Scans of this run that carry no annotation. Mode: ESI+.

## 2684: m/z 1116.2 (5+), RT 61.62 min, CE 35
1343.6 | 38
1285.7 | 34
1258.5 | 23
1247.9 | 27
1229.1 | 25
1228.4 | 24
1224.6 | 33
1213.0 | 28
1200.1 | 25
1184.4 | 46
1175.3 | 25
1170.9 | 28
1103.3 | 100
1100.0 | 89
1099.1 | 44
1097.8 | 57
1097.0 | 22
1095.0 | 30
1056.1 | 28
1045.6 | 31
964.3 | 28
932.7 | 29

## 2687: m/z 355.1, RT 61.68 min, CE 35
354.9 | 2
339.0 | 2
338.1 | 2
336.8 | 23
335.1 | 1
327.1 | 2
318.8 | 1
314.9 | 1
313.9 | 2
313.0 | 1
311.9 | 1
311.1 | 3
309.0 | 2
296.1 | 2
284.9 | 11
269.1 | 1
267.0 | 100
261.0 | 1
253.3 | 1

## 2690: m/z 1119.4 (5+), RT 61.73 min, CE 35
1454.3 | 32
1453.5 | 49
1385.6 | 27
1343.5 | 34
1329.1 | 22
1285.6 | 26
1274.7 | 28
1233.2 | 56
1204.3 | 36
1179.9 | 46
1179.2 | 25
1178.5 | 23
1101.3 | 38
1100.5 | 100
1099.2 | 23
1072.5 | 39
1059.8 | 37
1053.9 | 36
1025.2 | 28
970.1 | 37
967.0 | 24
963.8 | 26

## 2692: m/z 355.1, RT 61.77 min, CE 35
354.8 | 3
339.0 | 5
337.6 | 3
336.7 | 24
335.1 | 2
327.2 | 1
319.3 | 2
313.9 | 4
311.0 | 2
308.7 | 1
298.9 | 1
284.9 | 12
269.0 | 1
267.0 | 100
261.0 | 1

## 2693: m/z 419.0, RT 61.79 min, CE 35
418.8 | 11
403.0 | 11
401.7 | 4
400.9 | 100
400.3 | 25
398.8 | 8
395.5 | 3
391.6 | 2
390.6 | 5
382.9 | 4
379.0 | 5
378.0 | 9
376.9 | 4
375.1 | 4
374.1 | 2
372.8 | 8
360.9 | 5
358.8 | 2
330.1 | 6
329.2 | 5
324.9 | 16
305.4 | 2

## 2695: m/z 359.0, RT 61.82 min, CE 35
358.7 | 9
342.1 | 7
340.9 | 100
338.9 | 4
337.1 | 2
331.0 | 4
326.9 | 3
323.2 | 3
321.4 | 2
318.0 | 8
316.0 | 2
314.8 | 8
313.0 | 2
312.3 | 2
287.1 | 3
272.0 | 2
271.0 | 2
270.1 | 4
268.8 | 3
264.9 | 3
226.9 | 2
212.1 | 3

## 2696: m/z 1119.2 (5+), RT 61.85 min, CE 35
1329.7 | 17
1290.9 | 26
1261.5 | 30
1232.8 | 58
1208.7 | 17
1204.9 | 29
1200.3 | 20
1178.9 | 27
1176.7 | 17
1165.5 | 23
1101.7 | 21
1100.7 | 100
1098.9 | 35
1072.5 | 41
1065.5 | 30
1059.2 | 56
1056.1 | 23
1049.6 | 17
1004.7 | 18
852.6 | 20
758.4 | 24
602.1 | 17

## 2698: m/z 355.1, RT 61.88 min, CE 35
355.0 | 3
339.1 | 5
337.8 | 2
336.9 | 24
336.2 | 2
335.1 | 2
327.0 | 1
318.7 | 1
314.9 | 1
313.9 | 5
313.0 | 2
311.1 | 1
308.9 | 1
297.0 | 2
284.7 | 13
267.0 | 100
260.9 | 2
245.3 | 2

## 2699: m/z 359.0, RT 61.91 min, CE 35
358.8 | 10
342.0 | 9
341.0 | 100
340.2 | 11
339.0 | 6
332.8 | 2
327.1 | 7
322.9 | 3
318.8 | 3
317.8 | 8
316.6 | 2
315.1 | 7
313.1 | 4
305.1 | 2
301.1 | 3
299.2 | 2
269.9 | 3
269.1 | 4
268.0 | 2
266.7 | 2
265.1 | 2
212.1 | 2

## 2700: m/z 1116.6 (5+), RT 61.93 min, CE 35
1446.7 | 34
1343.0 | 40
1285.9 | 35
1266.6 | 29
1257.9 | 34
1257.3 | 30
1241.8 | 56
1235.3 | 35
1229.5 | 48
1224.7 | 43
1201.5 | 31
1200.2 | 58
1196.5 | 45
1159.4 | 50
1103.6 | 100
1099.0 | 33
1097.5 | 37
1092.6 | 31
1080.0 | 36
1056.4 | 42
1001.8 | 40
959.0 | 46

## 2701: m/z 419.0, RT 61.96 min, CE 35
418.8 | 11
403.0 | 11
401.9 | 5
400.9 | 100
400.1 | 12
398.9 | 6
391.9 | 3
391.1 | 2
390.1 | 4
383.1 | 5
377.9 | 5
377.1 | 4
376.1 | 2
374.9 | 8
373.1 | 4
360.1 | 4
330.2 | 6
329.0 | 4
324.8 | 9
322.8 | 3
283.0 | 4
278.8 | 3

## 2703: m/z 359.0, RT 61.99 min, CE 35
358.9 | 9
341.9 | 3
340.9 | 100
339.1 | 5
333.3 | 2
331.2 | 2
330.1 | 2
327.1 | 5
322.8 | 5
318.1 | 9
317.2 | 2
314.9 | 6
314.2 | 2
313.1 | 2
304.7 | 2
302.9 | 2
270.9 | 2
270.0 | 6
268.8 | 4
265.0 | 2
212.1 | 2
211.1 | 1

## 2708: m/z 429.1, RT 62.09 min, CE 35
413.0 | 2
411.8 | 13
410.8 | 77
410.2 | 6
409.1 | 7
401.8 | 3
401.0 | 3
393.0 | 9
392.0 | 3
390.9 | 2
387.8 | 10
384.8 | 9
382.7 | 4
374.9 | 10
371.0 | 2
368.9 | 3
358.6 | 7
352.9 | 2
341.0 | 100
335.0 | 4
314.8 | 2
292.9 | 2

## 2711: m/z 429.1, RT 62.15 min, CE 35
428.8 | 11
411.8 | 9
410.8 | 67
408.7 | 3
392.8 | 10
391.6 | 2
390.9 | 6
387.8 | 8
386.8 | 2
385.7 | 2
385.0 | 3
384.2 | 4
383.0 | 2
374.9 | 13
374.0 | 2
371.0 | 2
358.9 | 2
358.3 | 4
355.8 | 2
341.1 | 100
334.9 | 4
297.4 | 3

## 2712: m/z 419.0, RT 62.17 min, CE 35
418.9 | 8
417.1 | 2
415.3 | 1
403.0 | 14
401.9 | 7
400.9 | 100
398.8 | 4
390.6 | 4
382.9 | 8
380.8 | 4
377.7 | 4
375.8 | 1
374.8 | 7
372.9 | 4
363.1 | 2
360.9 | 2
359.4 | 2
331.1 | 1
330.2 | 5
329.2 | 2
324.9 | 3
292.8 | 1

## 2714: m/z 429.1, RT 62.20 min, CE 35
428.9 | 13
411.9 | 24
410.9 | 85
410.3 | 11
408.9 | 5
402.0 | 3
401.0 | 3
392.9 | 13
392.1 | 3
390.9 | 5
388.8 | 2
387.8 | 13
384.9 | 6
382.7 | 4
374.9 | 10
370.9 | 2
358.8 | 2
358.0 | 10
352.9 | 3
341.0 | 100
336.0 | 3
335.0 | 8

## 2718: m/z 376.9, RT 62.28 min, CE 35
376.8 | 3
359.9 | 5
358.9 | 100
357.1 | 7
349.0 | 3
342.0 | 2
341.0 | 5
338.9 | 4
335.9 | 4
335.1 | 3
334.0 | 1
333.0 | 2
331.2 | 2
320.8 | 1
319.1 | 2
317.1 | 1
313.9 | 1
298.9 | 7
297.9 | 1
283.0 | 3
281.0 | 28
262.9 | 1

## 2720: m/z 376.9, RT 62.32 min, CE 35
376.9 | 11
360.0 | 4
358.9 | 100
358.2 | 28
357.0 | 10
348.8 | 2
342.0 | 2
341.0 | 7
340.0 | 2
338.8 | 6
335.8 | 5
334.9 | 4
333.8 | 3
332.8 | 4
323.9 | 2
320.8 | 2
298.8 | 7
283.0 | 4
280.9 | 33
263.1 | 3
250.9 | 2
249.0 | 1

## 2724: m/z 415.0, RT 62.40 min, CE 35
414.9 | 11
412.8 | 2
411.9 | 2
399.1 | 5
397.8 | 19
396.8 | 86
395.0 | 3
390.8 | 2
379.7 | 2
378.9 | 16
376.9 | 7
373.8 | 8
371.6 | 3
370.6 | 3
369.2 | 3
351.7 | 3
344.9 | 8
344.2 | 6
334.0 | 2
327.1 | 100
301.0 | 3
286.7 | 2

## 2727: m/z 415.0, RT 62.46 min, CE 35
414.8 | 9
399.1 | 4
398.0 | 8
396.9 | 67
396.3 | 15
395.3 | 3
387.6 | 3
379.8 | 3
378.9 | 12
377.9 | 4
376.8 | 8
373.9 | 5
371.9 | 3
370.8 | 3
356.9 | 3
351.4 | 2
345.1 | 4
344.4 | 7
343.0 | 2
327.0 | 100
320.9 | 4
278.9 | 2

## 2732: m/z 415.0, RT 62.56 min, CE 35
414.8 | 12
398.8 | 5
397.7 | 13
396.8 | 71
396.2 | 14
394.8 | 5
386.8 | 4
384.7 | 2
379.0 | 11
378.2 | 2
376.9 | 2
373.8 | 6
371.6 | 2
370.7 | 4
368.8 | 3
360.8 | 2
357.0 | 3
353.0 | 2
344.6 | 9
334.9 | 2
326.9 | 100
321.0 | 6

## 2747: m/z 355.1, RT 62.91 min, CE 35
354.7 | 4
339.1 | 5
337.8 | 3
336.8 | 23
326.9 | 1
319.3 | 2
314.0 | 2
311.0 | 1
284.9 | 14
267.0 | 100
261.0 | 1
241.0 | 1

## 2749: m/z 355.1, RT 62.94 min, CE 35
339.1 | 4
337.8 | 3
336.8 | 29
322.9 | 1
319.0 | 1
313.8 | 1
311.7 | 1
285.1 | 13
284.4 | 2
269.1 | 2
267.0 | 100

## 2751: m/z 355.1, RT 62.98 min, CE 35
354.8 | 4
339.1 | 4
337.8 | 4
336.8 | 33
334.9 | 2
326.7 | 1
320.0 | 1
318.9 | 1
313.4 | 1
311.9 | 1
310.9 | 1
284.9 | 13
267.0 | 100
261.0 | 1

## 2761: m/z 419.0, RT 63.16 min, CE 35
418.8 | 13
403.1 | 16
401.9 | 7
400.9 | 100
399.0 | 4
390.6 | 4
383.7 | 1
382.8 | 5
380.7 | 3
377.9 | 4
374.8 | 3
372.2 | 2
361.0 | 2
357.0 | 2
356.2 | 1
339.8 | 1
335.0 | 1
330.9 | 1
330.0 | 2
329.1 | 3
324.9 | 8
305.0 | 2

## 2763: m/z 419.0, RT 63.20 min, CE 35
418.7 | 10
417.5 | 3
402.9 | 11
401.8 | 13
400.8 | 100
398.9 | 5
391.8 | 1
390.9 | 4
384.7 | 1
383.8 | 1
382.9 | 9
380.5 | 2
378.9 | 2
377.9 | 5
377.0 | 2
374.8 | 2
372.7 | 1
345.0 | 2
330.9 | 2
330.0 | 5
329.2 | 4
325.0 | 6

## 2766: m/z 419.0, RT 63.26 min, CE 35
418.8 | 9
403.0 | 15
401.8 | 10
400.9 | 100
398.9 | 3
392.9 | 2
391.9 | 2
390.8 | 2
387.3 | 1
383.9 | 2
382.9 | 7
377.7 | 2
374.7 | 4
373.0 | 2
355.0 | 1
346.8 | 1
339.2 | 1
330.1 | 3
329.2 | 5
327.9 | 1
324.9 | 4
324.0 | 1

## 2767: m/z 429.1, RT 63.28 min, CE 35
412.7 | 2
411.8 | 18
410.8 | 100
401.6 | 2
398.6 | 2
392.9 | 6
390.7 | 2
387.8 | 4
386.0 | 4
385.0 | 5
374.9 | 2
367.8 | 2
367.0 | 2
366.0 | 2
358.8 | 5
358.1 | 2
356.7 | 2
352.9 | 3
344.7 | 2
341.0 | 78
334.8 | 3
318.9 | 1

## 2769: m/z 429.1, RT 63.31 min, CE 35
428.8 | 11
412.7 | 3
411.8 | 15
410.8 | 90
410.1 | 10
408.8 | 4
402.1 | 2
400.9 | 6
394.0 | 3
392.8 | 13
390.9 | 4
387.9 | 4
386.0 | 3
384.9 | 6
374.8 | 4
367.4 | 3
358.8 | 4
357.9 | 5
348.9 | 3
341.1 | 100
335.0 | 8
319.0 | 3

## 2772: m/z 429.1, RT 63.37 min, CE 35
428.7 | 11
413.0 | 2
411.9 | 12
410.9 | 65
410.3 | 16
408.5 | 3
402.0 | 3
401.2 | 4
394.9 | 3
393.9 | 3
393.0 | 7
392.3 | 3
387.7 | 4
384.9 | 6
383.8 | 2
382.5 | 2
374.9 | 6
365.9 | 2
359.0 | 4
358.3 | 4
341.1 | 100
334.9 | 5

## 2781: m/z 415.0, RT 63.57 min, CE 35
414.8 | 15
401.0 | 2
399.2 | 5
397.9 | 14
396.8 | 90
388.9 | 2
387.6 | 3
386.6 | 3
382.3 | 2
378.9 | 11
374.0 | 6
373.2 | 5
371.8 | 3
370.9 | 7
369.0 | 2
357.0 | 2
344.7 | 9
343.1 | 3
327.0 | 100
321.0 | 2
303.0 | 2
301.2 | 2

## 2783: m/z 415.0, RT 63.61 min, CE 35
414.9 | 9
404.5 | 2
399.0 | 7
397.9 | 13
396.8 | 99
394.9 | 5
388.9 | 2
388.1 | 1
387.0 | 3
378.9 | 10
378.2 | 3
376.8 | 2
373.7 | 5
371.8 | 3
370.9 | 8
345.0 | 6
344.4 | 3
338.8 | 2
327.0 | 100
320.8 | 4
300.9 | 2
299.2 | 2

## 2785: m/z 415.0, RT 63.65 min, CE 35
414.7 | 20
399.0 | 6
397.8 | 16
396.8 | 81
394.9 | 7
387.0 | 2
386.3 | 2
383.0 | 2
378.9 | 5
376.8 | 3
372.0 | 2
371.0 | 6
369.9 | 2
356.9 | 3
352.9 | 2
344.6 | 14
342.2 | 2
338.9 | 2
327.0 | 100
324.9 | 2
320.9 | 3
301.0 | 2

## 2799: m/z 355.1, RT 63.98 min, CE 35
354.7 | 3
339.1 | 4
337.9 | 5
336.9 | 32
318.9 | 2
313.8 | 2
311.9 | 2
285.1 | 11
284.5 | 4
267.0 | 100

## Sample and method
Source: Homo sapiens
MS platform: Thermo LTQ XL
Fraction: gel slice 11
Treatment: exercise on treadmill
Method: gel loaded with 175ug_Peptide
Material: sweat
Sample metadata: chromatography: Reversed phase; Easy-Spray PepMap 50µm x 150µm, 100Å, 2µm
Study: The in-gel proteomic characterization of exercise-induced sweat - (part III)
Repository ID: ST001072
